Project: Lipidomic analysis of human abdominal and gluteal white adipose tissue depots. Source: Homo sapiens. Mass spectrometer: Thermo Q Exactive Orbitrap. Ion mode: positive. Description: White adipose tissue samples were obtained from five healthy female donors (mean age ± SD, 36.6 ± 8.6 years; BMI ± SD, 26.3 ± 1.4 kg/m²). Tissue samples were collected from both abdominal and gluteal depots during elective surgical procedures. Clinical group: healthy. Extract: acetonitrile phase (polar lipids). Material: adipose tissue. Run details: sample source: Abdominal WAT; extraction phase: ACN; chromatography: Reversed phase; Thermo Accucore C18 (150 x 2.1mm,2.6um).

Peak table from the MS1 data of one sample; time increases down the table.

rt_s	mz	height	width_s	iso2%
14	557.368	1.9e4	21	-
19	556.802	2.4e4	27	-
19	336.129	2.2e4	27	-
19	280.213	2.0e4	32	-
22	356.279	2.1e4	29	-
22	321.886	2.0e4	13	-
24	503.379	2.0e4	21	-
24	443.833	1.9e4	21	-
24	486.380	1.7e4	19	-
27	425.367	2.3e4	16	-
27	292.864	2.0e4	29	-
27	442.126	1.9e4	29	-
30	624.445	2.6e4	29	-
30	402.902	2.4e4	29	-
30	436.343	2.4e4	32	-
32	261.222	2.2e4	19	-
32	450.322	2.0e4	24	-
35	475.312	2.3e4	13	-
35	602.932	2.3e4	24	-
40	393.269	2.3e4	29	-
40	703.541	2.1e4	35	-
45	608.386	5.5e5	18	-
45	564.360	5.0e5	13	-
45	352.898	4.9e5	11	-
45	374.254	4.5e5	21	-
45	327.201	3.9e5	16	-
45	488.874	3.9e5	16	-
45	483.343	3.4e5	13	-
45	527.370	3.0e5	8	-
45	288.217	1.4e5	24	-
48	420.885	5.0e5	11	-
48	362.926	4.9e5	11	-
48	286.202	4.7e5	11	-
48	474.345	3.8e5	11	-
48	498.902	3.2e5	11	-
48	294.939	3.2e5	13	-
48	611.391	3.0e5	16	-
48	566.890	2.7e5	10	-
51	284.220	4.3e5	16	-
51	296.186	3.8e5	13	-
51	260.186	3.8e5	13	-
51	282.168	3.4e5	10	-
51	429.236	3.0e5	10	-
51	857.466	2.7e5	10	-
53	838.543	5.4e5	13	-
53	309.228	4.9e5	16	-
53	358.259	3.5e5	11	-
53	314.233	3.4e5	18	-
53	315.178	2.7e5	10	-
53	711.408	2.4e5	11	-
53	304.266	2.4e5	13	-
53	267.158	2.3e5	19	-
53	285.168	2.0e5	13	-
53	271.152	1.9e5	13	-
53	252.189	1.8e5	13	-
53	283.152	1.5e5	18	-
56	328.285	3.4e5	8	-
56	380.280	2.5e5	16	-
56	312.253	1.8e5	32	-
56	269.175	1.7e5	34	-
56	570.826	1.7e5	27	-
56	309.168	1.6e5	11	-
56	868.554	1.5e5	24	-
56	424.307	1.3e5	19	-
56	280.521	1.1e5	11	-
59	520.818	3.8e5	32	-
59	513.810	2.9e5	24	-
59	281.174	2.0e5	21	-
59	342.101	1.3e5	11	-
59	351.215	1.1e5	27	-
61	294.861	5.1e5	29	-
61	491.797	3.4e5	27	-
61	273.184	3.0e5	19	-
61	332.872	2.5e5	27	-
61	283.191	2.1e5	35	-
61	328.248	2.0e5	21	-
61	412.768	1.9e5	24	-
61	294.879	1.6e5	149	-
61	309.537	1.2e5	19	-
61	304.896	1.1e5	11	-
64	453.347	5.6e5	13	-
64	255.196	5.4e5	16	-
64	300.254	4.6e5	13	-
64	395.291	4.4e5	21	-
64	277.178	4.1e5	16	-
64	277.144	3.8e5	16	-
64	256.851	3.6e5	16	-
64	356.316	3.5e5	13	-
64	456.794	3.3e5	21	-
64	330.264	2.9e5	27	-
64	281.211	2.5e5	21	-
64	255.159	2.4e5	21	-
64	316.248	2.1e5	21	-
64	280.185	1.8e5	27	-
64	342.264	1.7e5	21	-
64	307.189	1.6e5	27	-
64	279.195	1.4e5	24	-
64	271.191	1.4e5	19	-
64	447.789	1.2e5	32	-
64	388.269	7.0e4	16	-
